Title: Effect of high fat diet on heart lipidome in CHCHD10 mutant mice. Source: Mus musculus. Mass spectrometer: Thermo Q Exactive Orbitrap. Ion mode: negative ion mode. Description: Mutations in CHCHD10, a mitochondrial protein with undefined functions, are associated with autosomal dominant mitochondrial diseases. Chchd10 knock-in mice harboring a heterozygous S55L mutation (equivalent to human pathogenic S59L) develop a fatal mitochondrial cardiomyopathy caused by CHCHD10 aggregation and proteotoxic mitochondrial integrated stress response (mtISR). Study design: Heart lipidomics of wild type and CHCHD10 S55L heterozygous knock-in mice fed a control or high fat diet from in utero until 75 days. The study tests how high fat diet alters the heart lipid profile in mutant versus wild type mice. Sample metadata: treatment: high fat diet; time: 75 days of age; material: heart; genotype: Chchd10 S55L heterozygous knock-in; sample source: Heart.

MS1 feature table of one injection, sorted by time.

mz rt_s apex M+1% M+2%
739.2492 267 4.2e4 39 -
563.2572 268 4.0e4 25 -
304.9147 268 4.0e4 - -
239.1657 269 4.3e4 - -
379.1568 271 9.0e4 21 -
544.2691 271 6.8e4 28 -
431.1287 271 4.0e4 22 -
595.2903 273 2.6e5 31 7
396.1468 273 1.2e5 18 -
309.1749 274 1.1e5 16 -
279.1641 276 1.1e5 14 -
215.1655 276 3.5e4 - -
555.2739 277 8.4e4 27 -
645.3057 278 4.1e4 33 -
589.2732 278 4.0e4 36 -
562.3162 287 3.8e4 33 -
565.2732 288 1.7e5 27 5
531.2738 289 5.1e4 30 -
353.2011 292 8.0e4 20 -
563.2573 295 1.6e5 29 -
271.2284 297 9.2e4 18 -
460.3290 297 6.6e4 25 -
507.2735 298 3.0e5 27 6
512.3000 300 5.5e4 27 -
748.3070 300 5.5e4 36 -
742.2906 300 3.7e4 55 -
621.3057 301 2.2e5 36 7
680.3195 301 2.1e5 33 8
629.3219 301 1.2e5 35 8
485.0696 301 1.2e5 24 -
664.3039 301 1.0e5 37 9
602.3034 301 6.4e4 39 34
552.3103 301 6.0e4 33 -
397.2270 301 5.0e4 23 -
732.2914 301 4.4e4 31 -
548.0657 301 4.1e4 31 -
696.2932 301 3.4e4 - -
591.2888 303 6.2e4 29 -
386.2377 305 7.0e4 22 -
570.2847 308 3.9e4 - -
445.1444 309 4.0e4 - -
653.3025 310 1.9e5 33 9
410.1623 310 1.5e5 20 -
393.1722 310 1.4e5 22 -
1267.3393 310 5.8e4 203 -
455.1428 311 3.7e4 - -
461.1597 311 3.5e4 21 -
508.2764 311 3.4e4 - -
295.2280 312 1.1e5 21 -
303.2332 312 5.2e4 18 -
656.3189 314 2.8e5 35 7
640.3025 314 1.2e5 32 -
528.3095 314 1.0e5 26 -
578.3025 314 9.0e4 32 41
724.3065 314 7.5e4 34 -
1067.6119 314 6.6e4 57 -
582.2374 314 5.4e4 - -
708.2898 314 4.8e4 30 -
592.2663 315 3.7e5 33 8
609.2570 315 1.7e5 33 -
605.3217 315 1.7e5 37 -
323.1900 315 1.3e5 15 -
622.2559 315 1.1e5 25 -
660.2540 315 9.9e4 31 13
644.2378 315 7.6e4 34 -
640.3272 315 6.9e4 40 -
654.2370 315 6.7e4 47 -
718.2896 315 4.9e4 39 -
722.2243 315 4.6e4 26 -
608.2402 315 4.5e4 - -
673.3109 315 4.2e4 - -
672.2922 315 3.5e4 - -
868.5186 315 3.4e4 45 -
646.2896 315 3.4e4 - -
293.1768 316 2.4e5 - -
486.3440 316 1.6e5 - -
611.3142 317 1.0e5 - -
298.2469 317 3.9e4 - -
565.2729 320 2.0e5 29 -
538.3154 320 1.3e5 32 -
279.2331 320 4.0e4 - -
504.3104 321 2.4e5 23 -
616.3027 321 2.0e5 30 11
297.2436 321 1.9e5 - -
700.3064 321 1.8e5 36 8
694.2895 321 9.5e4 30 -
621.3049 321 9.4e4 29 -
241.1811 321 8.1e4 - -
684.2898 321 7.8e4 37 -
1083.6633 321 7.4e4 57 -
716.2805 321 5.7e4 - -
622.2874 321 5.4e4 44 39
762.2770 321 5.0e4 35 -
844.5173 321 4.8e4 36 -
717.2979 321 4.8e4 - -
487.3475 321 4.8e4 - -
712.2618 321 4.3e4 35 -
406.2349 321 3.8e4 - -
533.2893 321 3.7e4 - -
710.2612 321 3.4e4 - -
581.3214 322 3.6e5 28 6
554.3024 322 1.6e5 38 40
648.2924 322 8.3e4 - -
649.3111 322 8.1e4 29 -
291.1605 322 6.0e4 - -
1043.6121 322 5.3e4 53 -
830.2646 322 4.6e4 - -
768.2940 322 4.5e4 29 -
752.2776 322 4.2e4 41 -
690.2771 322 3.6e4 - -
557.2874 323 3.8e4 - -
614.3470 324 3.5e5 32 7
585.2571 325 1.1e5 31 -
647.3206 325 7.0e4 35 -
616.3267 325 6.6e4 31 -
598.2563 325 6.2e4 25 -
620.2371 325 4.7e4 - -
558.2372 325 3.9e4 - -
630.2372 325 3.8e4 45 -
584.2394 325 3.6e4 - -
568.2661 327 2.6e5 32 -
636.2545 327 7.8e4 66 22
450.2631 327 7.4e4 35 -
367.2161 328 7.8e4 20 -
620.2618 328 7.5e4 41 -
267.1968 330 1.0e5 19 -
653.3024 331 3.1e5 39 7
637.3302 331 1.6e5 31 -
323.2594 331 5.0e4 - -
522.2844 331 4.4e4 - -
512.3596 331 4.1e4 41 -
948.3728 331 4.0e4 37 -
571.2893 333 3.0e5 30 5
319.2281 333 2.3e5 26 -
591.2880 333 2.0e5 33 -
504.3102 333 1.7e5 35 -
544.2665 333 1.2e5 35 -
694.2895 333 6.9e4 - -
622.2897 333 6.1e4 27 28
561.2567 333 5.3e4 32 -
1083.6639 333 4.5e4 - -
716.2811 333 4.3e4 - -
612.2538 333 3.9e4 - -
712.2620 333 3.8e4 18 -
207.1391 333 3.7e4 - -
639.2791 333 3.4e4 - -
581.3215 334 3.1e5 27 -
526.2947 334 2.8e5 28 -
700.3065 334 1.5e5 35 5
554.3024 334 1.5e5 32 30
616.3032 334 1.3e5 - -
649.3107 334 7.3e4 32 -
648.2929 334 7.2e4 - -
684.2903 334 6.5e4 - -
768.2939 334 5.3e4 39 -
411.2425 335 6.1e4 - -
762.2771 335 3.8e4 39 -
546.2866 336 8.1e4 24 -
496.2688 336 3.5e4 - -
528.2737 337 3.9e5 30 7
567.2881 337 3.0e5 31 5
526.3156 337 6.8e4 32 -
520.2704 339 3.9e4 - -
423.1618 339 3.3e4 19 -
407.1878 340 1.8e5 22 -
424.1782 340 1.6e5 26 -
362.2375 340 1.2e5 20 -
559.3048 340 3.4e4 - -
590.3474 341 3.7e5 33 7
597.3055 341 2.6e5 30 8
801.9858 341 1.1e5 21 -
617.3050 341 6.7e4 33 -
475.1753 341 5.5e4 24 -
784.9949 341 4.4e4 - -
658.3351 341 3.9e4 - -
614.3473 342 2.7e5 34 9
606.3421 342 3.9e4 63 -
544.2665 344 1.2e5 - -
337.2060 344 7.6e4 18 -
478.2847 344 4.3e4 - -
522.2844 344 3.7e4 - -
504.2740 345 6.3e4 25 -
577.2769 345 5.4e4 - -
643.3200 346 2.3e5 40 7
554.2886 346 9.6e4 29 -
307.1954 346 7.1e4 21 -
593.3044 347 1.4e5 33 8
551.2613 347 9.0e4 - -
250.1452 347 6.3e4 18 -
568.2500 347 4.6e4 17 -
559.3755 347 4.1e4 26 -
279.2333 347 3.2e4 - -
388.2534 350 8.9e4 21 -
417.2113 351 4.3e4 27 -
243.1968 352 7.6e4 - -
502.2952 352 6.8e4 30 -
255.2333 352 5.6e4 24 -
444.3337 352 3.4e4 28 -
526.2947 353 4.1e5 30 6
594.2827 353 4.0e4 40 -
608.3194 356 1.8e5 26 5
557.3215 356 1.1e5 - -
592.3042 356 5.3e4 - -
381.2323 356 4.9e4 - -
530.3027 356 4.4e4 34 29
535.3051 356 4.1e4 31 -
676.3066 357 6.1e4 29 -
480.3104 357 5.7e4 29 -
473.2831 358 1.8e5 31 -
471.3226 358 4.0e4 27 -
489.2783 359 1.1e5 28 -
522.2860 359 6.6e4 28 -
616.3631 361 1.3e5 36 -
281.2488 361 7.5e4 22 -
470.3490 361 3.4e4 34 -
409.2366 363 7.7e4 21 -
554.2889 363 5.5e4 32 -
425.2584 363 3.3e4 - -
642.3823 364 4.7e4 - -
556.3462 364 3.7e4 - -
299.2592 365 1.8e5 21 -
702.3217 365 1.5e5 33 -
488.3595 365 1.3e5 33 -
618.3183 365 1.1e5 - -
651.3250 365 9.0e4 - -
572.3844 365 8.4e4 - -
770.3091 365 5.2e4 - -
686.3058 365 5.0e4 35 -
764.2925 365 3.8e4 - -
625.3624 365 3.4e4 45 -
583.3367 367 2.7e5 27 -
556.3176 367 1.2e5 - -
506.3249 367 1.2e5 - -
696.3045 367 5.0e4 - -
650.3075 367 4.7e4 - -
353.2156 367 3.5e4 - -
460.2833 368 1.3e5 28 -
677.2794 368 5.6e4 - -
692.2796 369 1.6e5 - -
1061.6792 369 1.4e5 68 -
685.2530 369 1.1e5 - -
666.2764 369 8.6e4 - -
760.2672 369 7.7e4 - -
1129.6671 369 7.5e4 61 -
600.2872 369 7.4e4 22 -
761.2837 369 7.4e4 - -
728.2774 369 7.2e4 - -
708.2442 369 5.9e4 - -
755.2661 369 5.0e4 - -
668.2752 369 5.0e4 - -
615.2796 369 4.8e4 - -
1078.6687 369 4.1e4 - -
682.2572 369 3.5e4 - -
294.1790 369 3.3e4 - -
1103.6504 370 3.5e5 55 16
625.3105 370 2.9e5 34 -
670.2888 370 2.8e5 31 -
598.2891 370 2.5e5 - -
660.2897 370 2.1e5 32 -
744.2935 370 1.9e5 28 -
452.2784 370 1.8e5 - -
738.2767 370 1.6e5 33 -
1052.6532 370 1.6e5 65 12
1171.6390 370 1.5e5 42 -
693.2968 370 1.4e5 29 -
688.2610 370 1.2e5 40 39
806.2641 370 1.1e5 - -
1120.6389 370 1.1e5 52 -
233.1548 370 1.1e5 - -
686.2604 370 1.1e5 - -
1087.6334 370 8.8e4 52 -
654.3109 370 8.2e4 - -
834.5323 370 7.4e4 49 -
1188.6262 370 7.1e4 52 -
1025.6341 370 6.4e4 75 57
754.2494 370 6.4e4 - -
642.3003 370 5.8e4 - -
1239.6264 370 5.6e4 - -
1119.6255 370 5.5e4 - -
734.2644 370 5.4e4 - -
822.2359 370 5.1e4 - -
540.6639 370 4.8e4 - -
1155.6214 370 4.7e4 - -
255.2326 370 4.4e4 - -
541.3769 370 4.4e4 - -
820.5173 370 4.3e4 - -
1093.6214 370 4.3e4 - -
640.2560 370 4.1e4 - -
650.2604 370 3.6e4 - -
745.2661 370 3.5e4 - -
687.2799 370 3.3e4 - -
1233.6069 370 3.2e4 - -
624.2912 371 2.8e5 - -
753.2412 371 7.1e4 - -
681.4104 371 6.0e4 - -
584.3580 371 5.4e4 - -
710.2446 371 4.9e4 - -
641.2822 371 4.1e4 - -
221.1545 371 3.7e4 - -
628.3476 371 3.4e4 - -
528.3097 372 2.4e5 36 -
351.2208 372 6.3e4 - -
812.2806 372 6.2e4 - -
727.2645 372 4.6e4 - -
379.2685 372 4.2e4 - -
1065.9944 372 3.7e4 - -
709.2709 372 3.3e4 - -
325.2746 374 1.2e5 12 -
269.2122 375 1.9e5 12 -
1085.7122 375 7.8e4 55 -
1153.6931 375 3.8e4 - -
271.0547 375 3.3e4 - -
1058.6924 375 3.3e4 - -
1068.7222 376 3.3e5 53 24
777.3521 376 1.7e5 29 -
1136.7098 376 1.4e5 74 -
839.3233 376 8.8e4 - -
710.3381 376 8.1e4 - -
793.3270 376 6.6e4 - -
321.2101 376 5.0e4 - -
845.3397 376 4.5e4 - -
573.0363 376 4.3e4 - -
708.3587 376 4.0e4 - -
675.3573 376 4.0e4 - -
657.3517 377 3.0e5 - -
1169.7691 377 3.0e5 60 19
658.3693 377 2.9e5 30 -
703.3489 377 2.6e5 33 -
693.3484 377 2.2e5 27 -
631.3491 377 2.0e5 39 34
1118.7724 377 1.7e5 45 -
640.3713 377 1.5e5 - -
771.3369 377 1.4e5 36 -
726.3556 377 1.4e5 25 -
1237.7569 377 1.2e5 86 -
1186.7545 377 1.1e5 46 -
721.3205 377 1.1e5 54 45
719.3188 377 9.9e4 - -
1100.7754 377 9.5e4 - -
718.3149 377 9.4e4 - -
639.3447 377 9.4e4 46 -
699.3367 377 8.3e4 - -
761.3362 377 8.0e4 16 -
1153.7526 377 7.7e4 54 -
571.3775 377 7.5e4 - -
714.4697 377 6.9e4 - -
786.3013 377 6.8e4 76 -
288.2918 377 6.4e4 - -
1185.7440 377 5.5e4 - -
853.5762 377 5.0e4 33 -
1149.7044 377 4.9e4 - -
1159.7387 377 4.9e4 - -
788.3261 377 4.6e4 - -
741.3049 377 4.6e4 - -
624.3545 377 4.4e4 - -
855.2959 377 3.9e4 - -
661.4057 377 3.8e4 - -
362.8751 377 3.7e4 - -
1221.7411 377 3.5e4 - -
755.3569 377 3.5e4 - -
277.1444 377 3.5e4 - -
484.3312 378 3.2e5 - -
1013.7294 378 2.7e5 51 24
593.3041 378 2.4e5 35 -
1094.7380 378 2.0e5 51 29
725.3391 378 1.4e5 - -
1081.7173 378 8.4e4 - -
687.3706 378 8.1e4 - -
1006.6861 378 7.9e4 21 -
599.2957 378 7.3e4 - -
1091.7515 378 6.4e4 65 -
1111.7247 378 5.7e4 - -
648.3390 378 5.5e4 - -
1254.7443 378 5.0e4 - -
512.3622 378 4.7e4 - -
760.3248 378 4.6e4 - -
767.3248 378 4.5e4 - -
1305.7417 378 4.3e4 - -
743.3045 378 3.9e4 - -
674.4371 378 3.7e4 - -
548.3012 379 3.5e5 24 -
634.3334 379 3.5e5 41 15
583.3360 379 2.0e5 26 -
592.3619 379 1.8e5 39 -
521.2826 379 1.7e5 27 32
506.3252 379 1.7e5 29 -
618.3179 379 1.0e5 - -
589.3736 379 7.9e4 - -
702.3200 379 7.9e4 25 -
1162.7266 379 7.7e4 92 -
794.3419 379 7.0e4 - -
617.4161 379 6.8e4 - -
600.3229 379 5.0e4 - -
867.5907 379 4.3e4 - -
716.3246 379 4.1e4 - -
1230.7133 379 3.7e4 - -
854.2906 379 3.6e4 - -
980.6706 381 1.7e5 61 -
1048.6576 381 7.1e4 38 -
928.0877 381 5.0e4 - -
